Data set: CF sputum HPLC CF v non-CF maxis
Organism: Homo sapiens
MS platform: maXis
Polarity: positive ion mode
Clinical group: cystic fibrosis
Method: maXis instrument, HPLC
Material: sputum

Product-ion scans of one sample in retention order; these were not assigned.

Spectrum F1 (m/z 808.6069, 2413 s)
146.984,0.533
164.989,0.068
184.073,1.000
185.074,0.087
253.148,0.065
264.273,0.063
361.274,0.203
362.270,0.063
506.351,0.073
526.323,0.075
603.533,0.063
623.488,0.065
625.514,0.286
626.522,0.114
742.557,0.082
749.505,0.264
750.502,0.281
804.552,0.073

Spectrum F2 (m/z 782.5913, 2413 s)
84.097,0.028
113.137,0.028
146.982,0.150
184.074,1.000
185.076,0.053
361.271,0.065
371.140,0.031
469.362,0.068
470.369,0.030
485.683,0.032
494.357,0.034
577.508,0.041
597.481,0.040
599.501,0.108
723.489,0.169
724.494,0.055
725.519,0.042
780.587,0.039

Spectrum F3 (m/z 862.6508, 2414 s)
211.201,0.021
252.268,0.028
256.259,0.023
264.269,0.456
265.272,0.108
266.277,0.023
282.280,0.045
490.501,0.035
502.501,0.167
503.497,0.101
520.509,1.000
521.512,0.384
522.514,0.073
538.519,0.021
682.557,0.022
844.617,0.065
845.619,0.035
846.616,0.024

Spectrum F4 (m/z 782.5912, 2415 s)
146.982,0.179
173.135,0.038
184.074,1.000
203.189,0.025
226.948,0.044
301.196,0.028
305.188,0.025
334.245,0.027
361.284,0.029
387.289,0.036
469.366,0.030
577.513,0.028
599.499,0.107
600.493,0.052
721.508,0.043
723.497,0.129
724.497,0.053
780.556,0.027

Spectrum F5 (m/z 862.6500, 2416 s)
252.266,0.019
264.268,0.408
265.272,0.071
282.278,0.047
490.497,0.027
502.496,0.171
503.503,0.070
504.513,0.032
520.509,1.000
521.512,0.388
522.518,0.051
523.518,0.023
538.521,0.030
682.563,0.018
683.566,0.014
794.560,0.014
844.618,0.044
845.609,0.019

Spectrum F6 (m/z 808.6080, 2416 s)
146.982,0.198
147.985,0.044
184.072,1.000
185.075,0.060
226.955,0.046
232.993,0.044
265.253,0.059
361.270,0.103
365.133,0.070
484.286,0.048
622.507,0.049
625.516,0.189
626.529,0.095
747.481,0.049
749.504,0.405
750.516,0.176
751.508,0.051
806.560,0.053

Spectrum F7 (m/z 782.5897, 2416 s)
120.090,0.026
125.004,0.038
146.935,0.026
146.982,0.152
184.073,1.000
185.080,0.041
336.247,0.025
337.257,0.025
361.274,0.096
362.273,0.032
367.243,0.027
420.329,0.044
577.501,0.026
599.499,0.049
601.497,0.048
721.515,0.033
723.501,0.089
780.604,0.039

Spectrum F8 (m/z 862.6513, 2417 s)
247.242,0.022
252.270,0.022
264.268,0.392
265.273,0.095
282.279,0.064
490.498,0.026
491.498,0.020
502.500,0.120
503.500,0.036
504.511,0.039
520.509,1.000
521.513,0.339
522.517,0.097
538.521,0.027
682.566,0.017
844.614,0.064
845.618,0.029
860.198,0.018

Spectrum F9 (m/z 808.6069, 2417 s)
146.981,0.485
158.964,0.136
184.074,1.000
185.077,0.096
226.960,0.136
361.276,0.194
362.284,0.086
603.537,0.198
604.539,0.114
625.511,0.340
625.597,0.117
626.524,0.136
742.538,0.093
743.558,0.102
749.513,0.525
750.519,0.108
804.564,0.099
806.583,0.089

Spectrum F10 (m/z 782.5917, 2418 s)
146.982,0.189
184.073,1.000
185.079,0.039
186.075,0.031
337.097,0.052
361.276,0.043
363.289,0.033
469.359,0.039
577.514,0.037
597.520,0.034
599.498,0.079
600.508,0.049
721.467,0.032
721.500,0.030
723.492,0.087
724.497,0.060
780.561,0.041
780.603,0.041

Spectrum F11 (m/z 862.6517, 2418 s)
211.203,0.015
256.265,0.028
264.269,0.478
265.270,0.084
282.281,0.041
283.286,0.019
490.496,0.035
491.496,0.015
502.498,0.159
503.499,0.062
504.507,0.038
520.509,1.000
521.513,0.350
522.516,0.091
538.518,0.028
682.550,0.020
844.618,0.073
845.621,0.038

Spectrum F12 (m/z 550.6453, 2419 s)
97.102,0.857
226.252,0.643
236.239,0.714
244.260,0.821
257.140,0.750
261.182,1.000
269.309,0.714
270.060,0.678
295.106,0.714
298.342,0.928
314.225,0.678
321.245,0.678
326.113,0.786
451.335,0.821
461.298,0.714
493.327,0.714
547.463,0.750
548.564,0.821

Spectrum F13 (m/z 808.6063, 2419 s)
135.119,0.070
146.982,0.518
184.075,1.000
184.119,0.073
185.074,0.197
225.047,0.073
264.265,0.152
288.798,0.070
356.281,0.076
361.274,0.265
603.537,0.152
625.515,0.465
747.496,0.087
749.510,0.417
750.514,0.200
751.509,0.085
805.551,0.113
806.563,0.146

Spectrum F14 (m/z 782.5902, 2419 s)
146.981,0.120
184.073,1.000
185.079,0.037
337.080,0.033
337.109,0.036
361.268,0.045
362.270,0.035
387.289,0.036
420.330,0.036
470.378,0.045
577.517,0.041
599.509,0.082
600.506,0.068
721.507,0.034
723.493,0.148
724.508,0.050
725.495,0.040
779.527,0.031

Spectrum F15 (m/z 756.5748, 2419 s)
97.065,0.040
146.981,0.460
164.011,0.046
184.074,1.000
185.078,0.089
361.274,0.080
362.274,0.093
363.295,0.066
392.301,0.040
469.370,0.078
550.517,0.047
551.500,0.122
573.482,0.134
574.510,0.042
695.498,0.045
697.477,0.210
698.478,0.105
699.498,0.070

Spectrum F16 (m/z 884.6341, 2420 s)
273.186,0.099
358.374,0.086
362.929,0.095
437.190,0.095
438.197,0.104
441.297,1.000
442.297,0.249
442.347,0.077
443.297,0.090
465.274,0.109
471.381,0.090
485.275,0.090
545.117,0.086
556.516,0.086
629.950,0.086
742.495,0.095
754.598,0.090
785.569,0.095

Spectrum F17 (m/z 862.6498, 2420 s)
252.267,0.023
256.264,0.049
264.268,0.577
265.271,0.129
282.279,0.074
283.284,0.033
413.262,0.025
490.497,0.030
502.500,0.190
503.500,0.102
520.509,1.000
521.511,0.411
522.516,0.098
538.520,0.028
539.520,0.018
682.564,0.020
844.611,0.046
845.614,0.049

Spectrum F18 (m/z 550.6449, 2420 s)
181.112,0.512
203.095,0.465
223.059,0.465
227.209,0.535
242.171,1.000
285.167,0.442
298.324,0.604
302.253,0.512
325.119,0.976
349.153,0.442
358.252,0.488
389.002,0.488
401.267,0.721
547.375,0.442
547.493,0.512
548.465,0.325
548.517,0.768
548.592,0.488

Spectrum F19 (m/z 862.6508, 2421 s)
247.245,0.023
252.270,0.035
264.268,0.481
265.272,0.079
282.280,0.058
490.499,0.041
491.498,0.020
502.497,0.128
503.503,0.108
504.505,0.021
520.509,1.000
521.513,0.335
522.513,0.099
523.517,0.018
538.516,0.029
539.525,0.018
844.612,0.058
845.622,0.034

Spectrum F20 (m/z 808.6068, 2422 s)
146.982,0.718
184.073,1.000
361.264,0.136
362.231,0.081
362.277,0.096
365.145,0.118
603.529,0.133
604.538,0.084
623.495,0.183
625.520,0.347
625.627,0.090
626.521,0.170
627.516,0.155
747.492,0.102
749.509,0.471
750.504,0.111
804.546,0.105
806.578,0.127

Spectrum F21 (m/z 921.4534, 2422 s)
228.962,0.147
359.173,0.107
371.105,0.136
469.358,0.299
470.076,0.107
470.167,0.113
470.367,1.000
471.370,0.401
472.375,0.079
499.382,0.113
553.268,0.107
554.270,0.107
641.469,0.124
782.562,0.096

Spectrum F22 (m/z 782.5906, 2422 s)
124.999,0.041
146.982,0.345
184.073,1.000
185.076,0.052
210.109,0.026
270.237,0.026
339.250,0.026
361.271,0.063
362.273,0.027
388.290,0.026
469.362,0.078
577.522,0.043
599.503,0.073
600.499,0.074
601.494,0.031
723.498,0.201
724.497,0.074
780.577,0.033

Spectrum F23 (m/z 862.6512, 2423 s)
252.268,0.031
256.263,0.019
264.269,0.409
265.273,0.078
266.277,0.018
282.277,0.058
490.502,0.040
502.498,0.133
503.502,0.081
504.511,0.031
520.509,1.000
521.511,0.334
522.517,0.062
682.561,0.020
683.569,0.028
844.622,0.038
845.616,0.034
846.629,0.021

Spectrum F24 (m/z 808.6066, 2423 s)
146.983,0.406
147.983,0.080
184.074,1.000
264.264,0.090
361.273,0.287
362.276,0.127
392.319,0.078
603.536,0.165
623.511,0.093
625.517,0.367
626.521,0.176
742.565,0.085
747.495,0.093
749.511,0.470
750.519,0.331
751.527,0.093
806.583,0.155
806.636,0.080

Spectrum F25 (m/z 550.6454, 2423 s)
154.047,0.742
163.071,0.677
187.082,0.613
257.121,0.645
266.241,0.839
269.182,0.613
270.286,0.613
300.191,0.548
325.117,0.580
332.190,0.709
391.248,0.645
409.370,0.709
497.358,0.613
504.308,0.645
548.429,1.000

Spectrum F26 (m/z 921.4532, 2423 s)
147.983,0.339
177.096,0.322
223.145,0.373
328.742,0.339
363.447,0.322
409.147,0.305
446.113,0.339
467.958,0.322
469.365,0.695
470.369,1.000
471.378,0.762
473.284,0.339
476.408,0.390
477.141,0.356
477.310,0.983
478.324,0.271
592.363,0.271
634.930,0.373

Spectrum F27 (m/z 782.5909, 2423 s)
125.006,0.042
146.981,0.243
184.008,0.032
184.073,1.000
185.078,0.039
226.951,0.033
337.084,0.032
337.106,0.038
337.237,0.036
361.271,0.049
362.272,0.070
389.302,0.037
393.304,0.036
469.369,0.048
526.324,0.041
599.502,0.116
723.491,0.072
724.492,0.060

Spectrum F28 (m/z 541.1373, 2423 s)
127.075,0.959
145.997,0.667
169.047,0.792
175.132,0.792
184.073,0.833
273.177,0.708
282.274,1.000
295.133,0.875
306.157,0.792
313.220,0.917
469.382,0.833
477.263,0.792
497.301,0.792
499.424,0.875
523.466,0.917
526.536,0.833
538.386,0.667
539.050,0.875

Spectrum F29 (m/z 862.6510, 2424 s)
135.116,0.014
252.266,0.019
264.268,0.508
265.269,0.067
282.279,0.045
490.500,0.026
491.498,0.019
502.499,0.154
503.499,0.074
504.509,0.015
520.508,1.000
521.511,0.315
522.517,0.053
538.519,0.027
682.569,0.025
844.616,0.071
845.620,0.028
846.628,0.014

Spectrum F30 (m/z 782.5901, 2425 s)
146.981,0.175
184.074,1.000
185.078,0.049
361.271,0.058
362.281,0.032
391.307,0.034
467.261,0.027
470.373,0.031
577.526,0.043
578.535,0.033
599.504,0.056
600.505,0.029
601.527,0.033
721.487,0.028
722.469,0.031
723.488,0.128
724.497,0.049
725.502,0.026
